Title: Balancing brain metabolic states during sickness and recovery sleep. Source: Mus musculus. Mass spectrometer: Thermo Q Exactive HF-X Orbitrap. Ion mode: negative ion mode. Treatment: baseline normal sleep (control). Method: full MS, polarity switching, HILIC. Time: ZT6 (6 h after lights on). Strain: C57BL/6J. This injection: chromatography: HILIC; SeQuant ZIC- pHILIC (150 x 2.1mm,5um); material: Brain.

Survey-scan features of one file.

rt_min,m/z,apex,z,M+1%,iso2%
1.83,243.087,2.4e5,-,-,-
1.83,123.902,2.1e5,-,-,-
1.83,227.092,1.9e5,-,-,-
1.83,111.009,1.5e5,-,-,-
1.83,125.061,1.5e5,-,-,-
1.83,112.040,1.3e5,-,-,-
1.83,178.054,1.2e5,-,-,-
1.85,123.022,3.6e6,1,4,-
1.85,188.093,2.3e6,-,-,-
1.85,170.997,1.4e6,-,-,-
1.85,78.959,1.1e6,-,-,-
1.85,237.091,8.8e5,-,-,-
1.85,187.097,8.6e5,-,-,-
1.85,86.975,6.4e5,-,-,-
1.85,146.046,3.2e5,-,-,-
1.85,119.035,2.8e5,-,-,-
1.86,169.098,3.8e6,1,8,-
1.86,89.024,2.2e6,1,4,-
1.86,399.180,1.7e5,-,-,-
1.86,380.186,1.4e5,-,-,-
1.86,164.035,1.3e5,-,-,-
1.88,156.946,2.2e6,-,-,-
1.88,128.035,2.2e6,1,5,-
1.88,102.056,1.1e6,-,-,-
1.88,168.050,9.2e5,-,-,-
1.88,171.066,8.8e5,1,11,-
1.88,150.004,4.0e5,-,-,-
1.88,159.066,3.7e5,-,-,-
1.88,124.040,3.2e5,-,-,-
1.88,184.061,3.1e5,-,-,-
1.88,242.007,2.1e5,-,-,-
1.88,96.960,2.0e5,-,-,-
1.88,408.026,1.9e5,-,-,-
1.88,94.993,1.5e5,-,-,-
1.88,192.103,1.3e5,-,-,-
1.90,170.997,1.9e6,-,-,-
1.90,234.923,1.3e6,-,-,-
1.90,166.993,9.7e5,-,-,-
1.90,242.103,7.6e5,-,-,-
1.90,200.999,6.6e5,-,-,-
1.90,140.072,4.9e5,-,-,-
1.90,252.934,4.6e5,-,-,-
1.90,189.077,4.4e5,-,-,-
1.90,194.906,4.2e5,-,-,-
1.90,278.976,3.9e5,-,-,-
1.90,386.044,3.6e5,-,-,-
1.90,334.109,3.6e5,-,-,-
1.90,215.092,3.1e5,-,-,-
1.90,308.057,3.1e5,-,-,-
1.90,215.056,3.0e5,-,-,-
1.90,196.938,2.6e5,-,-,-
1.90,100.985,1.7e5,-,-,-
1.90,330.911,1.6e5,-,-,-
1.90,166.058,1.6e5,-,-,-
1.90,105.936,1.5e5,-,-,-
1.90,166.058,1.3e5,-,-,-
1.92,75.009,1.9e6,-,-,-
1.92,96.969,1.5e6,-,-,-
1.92,161.045,3.3e5,-,-,-
1.92,229.072,2.9e5,-,-,-
1.92,166.071,1.4e5,-,-,-
1.94,147.030,4.5e5,-,-,-
1.94,127.076,3.8e5,-,-,-
1.96,93.034,3.8e6,-,-,-
1.96,138.019,3.7e6,-,-,-
1.96,139.016,5.0e5,-,-,-
1.96,206.047,4.0e5,-,-,-
1.96,94.990,3.4e5,-,-,-
1.96,174.947,2.6e5,-,-,-
1.96,167.054,2.0e5,-,-,-
1.96,123.980,1.7e5,-,-,-
1.96,283.257,1.4e5,-,-,-
1.98,377.142,8.8e5,-,-,-
1.98,74.996,2.6e5,-,-,-
1.98,122.996,1.6e5,-,-,-
2.01,172.958,1.0e6,-,-,-
2.01,166.051,3.4e5,-,-,-
2.01,336.898,2.8e5,-,-,-
2.01,79.957,1.4e5,-,-,-
2.03,250.036,2.2e5,-,-,-
2.05,154.947,2.2e5,-,-,-
2.07,248.973,3.4e5,-,-,-
2.07,355.098,3.4e5,-,-,-
2.07,71.014,2.5e5,-,-,-
2.07,185.057,1.4e5,-,-,-
2.11,143.107,3.4e6,-,-,-
2.11,539.252,2.2e5,-,-,-
2.11,251.165,1.5e5,-,-,-
2.13,180.066,2.1e5,-,-,-
2.15,107.050,2.2e5,-,-,-
2.16,221.118,2.2e5,-,-,-
2.16,232.924,1.5e5,-,-,-
2.18,312.172,1.5e5,-,-,-
2.20,138.019,3.8e6,-,-,-
2.20,150.004,4.4e5,-,-,-
2.20,207.012,1.3e5,-,-,-
2.22,87.045,3.7e6,-,-,-
2.22,129.092,2.7e6,-,-,-
2.24,171.139,1.7e6,-,-,-
2.24,117.092,2.8e5,-,-,-
2.26,84.009,2.3e6,-,-,-
2.26,106.041,2.0e6,-,-,-
2.26,91.030,2.5e5,-,-,-
2.28,169.123,1.7e5,-,-,-
2.29,73.029,2.2e6,-,-,-
2.29,246.905,2.6e5,-,-,-
2.29,258.921,2.4e5,-,-,-
2.29,167.054,1.8e5,-,-,-
2.29,122.025,1.5e5,-,-,-
2.29,299.259,1.4e5,-,-,-
2.31,88.988,1.3e5,-,-,-
2.33,75.011,1.7e6,-,-,-
2.35,87.045,3.5e6,-,-,-
2.35,107.036,6.6e5,-,-,-
2.35,97.041,4.9e5,-,-,-
2.35,132.056,4.1e5,-,-,-
2.35,163.062,3.7e5,-,-,-
2.35,122.036,3.0e5,-,-,-
2.35,215.067,1.5e5,-,-,-
2.37,143.108,3.8e6,-,-,-
2.37,108.996,4.0e5,-,-,-
2.37,223.001,1.5e5,-,-,-
2.39,179.011,1.8e6,-,-,-
2.39,165.041,6.1e5,-,-,-
2.39,166.051,3.9e5,-,-,-
2.39,193.087,1.9e5,-,-,-
2.39,470.009,1.7e5,-,-,-
2.39,238.963,1.3e5,-,-,-
2.41,135.971,4.3e5,-,-,-
2.41,276.931,1.7e5,-,-,-
2.43,143.108,3.4e6,-,-,-
2.43,75.004,2.5e6,-,-,-
2.44,219.175,3.2e6,-,-,-
2.48,143.108,3.6e6,-,-,-
2.48,87.045,3.5e6,-,-,-
2.50,91.030,6.1e5,-,-,-
2.54,94.038,3.6e5,-,-,-
2.54,141.011,1.9e5,-,-,-
2.54,336.327,1.5e5,-,-,-
2.54,124.991,1.3e5,-,-,-
2.56,241.217,3.5e5,-,-,-
2.58,137.940,6.4e5,-,-,-
2.58,120.056,6.1e5,-,-,-
2.58,279.233,1.4e5,-,-,-
2.59,132.057,1.7e6,-,-,-
2.59,147.067,9.6e5,-,-,-
2.59,281.248,6.9e5,1,21,-
2.59,253.217,3.9e5,-,-,-
2.59,168.030,1.7e5,-,-,-
2.59,88.040,1.6e5,-,-,-
2.63,76.988,6.9e5,-,-,-
2.63,100.040,4.1e5,-,-,-
2.63,115.004,2.8e5,-,-,-
2.63,106.039,1.7e5,-,-,-
2.63,147.031,1.3e5,-,-,-
2.65,137.940,1.5e6,-,-,-
2.65,116.928,9.5e5,-,-,-
2.67,92.025,1.8e6,-,-,-
2.67,130.944,8.9e5,-,-,-
2.67,115.921,7.4e5,-,-,-
2.67,67.030,3.1e5,-,-,-
2.67,106.049,2.5e5,-,-,-
2.67,100.933,1.8e5,-,-,-
2.67,187.062,1.8e5,-,-,-
2.67,132.923,1.7e5,-,-,-
2.69,138.020,3.0e6,-,-,-
2.69,241.072,7.2e5,2,34,-
2.69,242.176,1.7e5,-,-,-
2.73,87.045,3.2e6,-,-,-
2.74,145.052,3.6e6,-,-,-
2.74,92.025,2.9e6,1,4,-
2.74,147.067,1.7e6,-,-,-
2.74,86.025,6.9e5,-,-,-
2.74,107.038,6.1e5,-,-,-
2.74,106.050,5.5e5,-,-,-
2.74,237.089,2.8e5,-,-,-
2.74,131.044,2.0e5,-,-,-
2.74,95.061,1.3e5,-,-,-
2.76,84.009,1.2e6,-,-,-
2.76,75.014,9.7e5,-,-,-
2.76,293.175,1.3e5,-,-,-
2.76,221.155,1.3e5,-,-,-
2.78,91.030,3.5e6,-,-,-
2.78,66.010,1.0e6,-,-,-
2.78,161.047,7.0e5,-,-,-
2.78,94.005,6.2e5,-,-,-
2.78,173.047,4.2e5,-,-,-
2.78,126.067,3.7e5,-,-,-
2.78,187.062,3.3e5,-,-,-
2.78,179.057,3.2e5,-,-,-
2.78,146.047,3.2e5,-,-,-
2.78,159.031,2.9e5,-,-,-
2.78,72.993,2.9e5,-,-,-
2.78,93.021,2.7e5,-,-,-
2.78,97.004,2.6e5,-,-,-
2.78,136.015,2.4e5,-,-,-
2.78,166.051,2.1e5,-,-,-
2.78,170.047,1.8e5,-,-,-
2.78,96.020,1.8e5,-,-,-
2.78,205.073,1.7e5,-,-,-
2.78,215.068,1.6e5,-,-,-
2.78,226.085,1.6e5,-,-,-
2.78,147.056,1.4e5,-,-,-
2.78,192.089,1.4e5,-,-,-
2.80,99.020,7.9e5,-,-,-
2.80,69.009,5.0e5,-,-,-
2.80,134.060,4.7e5,-,-,-
2.80,147.031,3.3e5,-,-,-
2.80,96.009,3.3e5,-,-,-
2.80,85.004,1.8e5,-,-,-
2.82,155.071,1.5e5,-,-,-
2.84,76.988,1.5e6,-,-,-
2.84,152.072,1.7e5,-,-,-
2.84,79.030,1.7e5,-,-,-
2.84,106.044,1.6e5,-,-,-
2.86,137.940,3.6e6,-,-,-
2.86,248.080,2.6e6,-,-,-
2.88,112.985,1.6e6,-,-,-
2.88,116.934,5.7e5,-,-,-
2.88,208.065,5.1e5,-,-,-
2.88,307.166,1.8e5,-,-,-
2.89,133.992,1.6e6,-,-,-
2.89,154.087,1.1e6,1,9,-
2.89,166.993,1.1e6,-,-,-
2.89,311.168,1.0e6,1,18,-
2.89,157.050,3.4e5,-,-,-
2.89,249.078,2.8e5,-,-,-
2.89,98.967,2.1e5,-,-,-
2.89,255.088,2.0e5,-,-,-
2.89,207.012,2.0e5,-,-,-
2.89,353.200,1.4e5,-,-,-
2.91,265.148,1.5e6,1,12,-
2.91,114.936,1.3e6,-,-,-
2.91,239.140,5.4e5,-,-,-
2.91,279.163,5.3e5,-,-,-
2.91,293.179,3.6e5,-,-,-
2.91,80.965,3.2e5,-,-,-
2.91,275.169,2.7e5,-,-,-
2.91,136.991,2.5e5,-,-,-
2.91,260.129,2.5e5,-,-,-
2.91,309.174,2.4e5,-,-,-
2.91,235.121,1.9e5,-,-,-
2.91,303.200,1.9e5,-,-,-
2.93,87.045,3.7e6,-,-,-
2.93,208.065,1.7e6,-,-,-
2.93,85.029,1.2e6,-,-,-
2.93,325.184,1.1e6,1,19,-
2.93,248.582,6.7e5,-,-,-
2.93,241.996,6.5e5,-,-,-
2.93,297.153,5.0e5,1,18,-
2.93,139.938,5.0e5,-,-,-
2.93,106.032,4.8e5,-,-,-
2.93,339.200,4.3e5,-,-,-
2.93,106.043,3.3e5,-,-,-
2.93,242.994,2.4e5,-,-,-
2.93,304.166,2.2e5,-,-,-
2.93,166.051,2.2e5,-,-,-
2.93,448.212,1.9e5,-,-,-
2.93,109.942,1.9e5,-,-,-
2.93,102.020,1.7e5,-,-,-
2.93,88.004,1.7e5,-,-,-
2.93,325.156,1.6e5,-,-,-
2.93,154.051,1.6e5,-,-,-
2.95,308.163,1.0e6,-,-,-
2.95,397.198,2.6e5,-,-,-
2.95,238.108,2.2e5,-,-,-
2.95,141.938,1.3e5,-,-,-
2.97,87.009,2.5e6,-,-,-
2.97,192.070,2.5e6,1,23,-
2.97,71.014,1.9e6,-,-,-
2.97,115.040,1.8e6,-,-,-
2.97,359.030,1.7e6,-,-,-
2.97,156.067,1.5e6,-,-,-
2.97,129.056,1.5e6,-,-,-
2.97,209.002,1.4e6,-,-,-
2.97,170.082,1.4e6,-,-,-
2.97,226.109,1.3e6,-,-,-
2.97,329.020,1.1e6,-,-,-
2.97,122.072,9.3e5,-,-,-
2.97,143.071,8.6e5,-,-,-
2.97,99.009,7.5e5,-,-,-
2.97,117.019,7.0e5,-,-,-
2.97,88.048,6.5e5,-,-,-
2.97,316.140,5.1e5,-,-,-
2.97,103.999,3.9e5,-,-,-
2.97,100.004,2.0e5,-,-,-
2.97,141.056,1.7e5,-,-,-
2.97,183.102,1.5e5,-,-,-
2.97,126.905,1.3e5,-,-,-
2.99,130.041,3.7e6,-,-,-
2.99,92.025,3.7e6,-,-,-
2.99,122.036,3.7e6,-,-,-
2.99,73.029,3.6e6,-,-,-
2.99,148.063,3.6e6,-,-,-
2.99,172.063,3.4e6,-,-,-
2.99,105.046,3.4e6,-,-,-
2.99,150.067,3.2e6,-,-,-
2.99,118.041,3.1e6,-,-,-
2.99,173.083,2.9e6,-,-,-
2.99,175.063,2.8e6,-,-,-
2.99,110.036,2.7e6,-,-,-
2.99,160.063,2.6e6,-,-,-
2.99,135.068,2.5e6,-,-,-
2.99,149.047,2.5e6,-,-,-
2.99,198.078,2.5e6,-,-,-
2.99,177.078,2.4e6,-,-,-
2.99,174.078,2.3e6,-,-,-
2.99,144.057,2.3e6,-,-,-
2.99,146.072,2.3e6,-,-,-
2.99,213.089,2.3e6,-,-,-
2.99,161.047,2.2e6,-,-,-
2.99,134.072,2.2e6,-,-,-
2.99,162.067,2.1e6,-,-,-
2.99,189.078,2.1e6,-,-,-
2.99,111.020,2.1e6,-,-,-
2.99,225.089,2.0e6,-,-,-
2.99,111.056,2.0e6,-,-,-
2.99,200.094,2.0e6,-,-,-
2.99,108.057,2.0e6,-,-,-
2.99,161.083,1.9e6,-,-,-
2.99,184.063,1.8e6,-,-,-
2.99,158.047,1.8e6,-,-,-
2.99,202.073,1.8e6,-,-,-
2.99,138.067,1.8e6,-,-,-
2.99,187.062,1.7e6,-,-,-
2.99,95.025,1.7e6,-,-,-
2.99,173.047,1.6e6,-,-,-
2.99,162.078,1.5e6,-,-,-
2.99,81.046,1.5e6,-,-,-
2.99,190.073,1.4e6,-,-,-
2.99,108.020,1.4e6,-,-,-
2.99,212.094,1.4e6,-,-,-
2.99,216.089,1.4e6,-,-,-
2.99,94.005,1.3e6,-,-,-
2.99,90.010,1.3e6,-,-,-
2.99,188.058,1.3e6,-,-,-
2.99,151.062,1.3e6,-,-,-
2.99,66.010,1.3e6,-,-,-
2.99,214.073,1.3e6,-,-,-
2.99,96.057,1.3e6,-,-,-
2.99,121.041,1.3e6,-,-,-
2.99,201.089,1.3e6,-,-,-
2.99,137.036,1.3e6,-,-,-
2.99,185.083,1.2e6,-,-,-
2.99,146.047,1.2e6,-,-,-
2.99,159.031,1.2e6,-,-,-
2.99,160.052,1.2e6,-,-,-
2.99,125.036,1.1e6,-,-,-
2.99,135.031,1.1e6,-,-,-
2.99,147.031,1.1e6,-,-,-
2.99,158.072,1.1e6,-,-,-
2.99,146.036,1.1e6,-,-,-
2.99,252.100,1.1e6,-,-,-
2.99,164.047,1.1e6,-,-,-
2.99,237.089,1.1e6,-,-,-
2.99,187.074,1.1e6,-,-,-
2.99,82.030,1.1e6,-,-,-
2.99,188.094,1.1e6,-,-,-
2.99,150.031,1.0e6,-,-,-
2.99,152.046,1.0e6,-,-,-
2.99,223.074,1.0e6,-,-,-
2.99,97.041,9.9e5,-,-,-
2.99,204.089,9.9e5,-,-,-
2.99,215.105,9.8e5,-,-,-
2.99,227.105,9.7e5,-,-,-
2.99,119.049,9.6e5,-,-,-
2.99,165.078,9.6e5,-,-,-
2.99,191.057,9.5e5,-,-,-
2.99,211.074,9.5e5,-,-,-
2.99,199.074,9.4e5,-,-,-
2.99,239.105,9.3e5,-,-,-
2.99,94.041,9.3e5,-,-,-
2.99,183.068,9.2e5,-,-,-
2.99,228.089,9.1e5,-,-,-
2.99,201.078,9.0e5,-,-,-
2.99,240.100,9.0e5,-,-,-
2.99,116.025,8.8e5,-,-,-
2.99,119.036,8.8e5,-,-,-
2.99,243.100,8.7e5,-,-,-
2.99,229.084,8.6e5,-,-,-
2.99,200.058,8.6e5,-,-,-
2.99,143.036,8.6e5,-,-,-
2.99,266.116,8.6e5,-,-,-
2.99,120.020,8.5e5,-,-,-
2.99,140.046,8.5e5,-,-,-
2.99,93.009,8.4e5,-,-,-
2.99,210.078,8.3e5,-,-,-
2.99,138.031,8.3e5,-,-,-
2.99,241.084,8.2e5,-,-,-
2.99,176.058,7.9e5,-,-,-
2.99,174.067,7.9e5,-,-,-
2.99,166.062,7.9e5,-,-,-
2.99,179.057,7.6e5,-,-,-
2.99,156.057,7.3e5,-,-,-
2.99,137.047,7.3e5,-,-,-
2.99,196.063,7.3e5,-,-,-
2.99,68.014,7.3e5,-,-,-
2.99,104.025,7.2e5,-,-,-
2.99,164.083,7.2e5,-,-,-
2.99,217.084,7.1e5,-,-,-
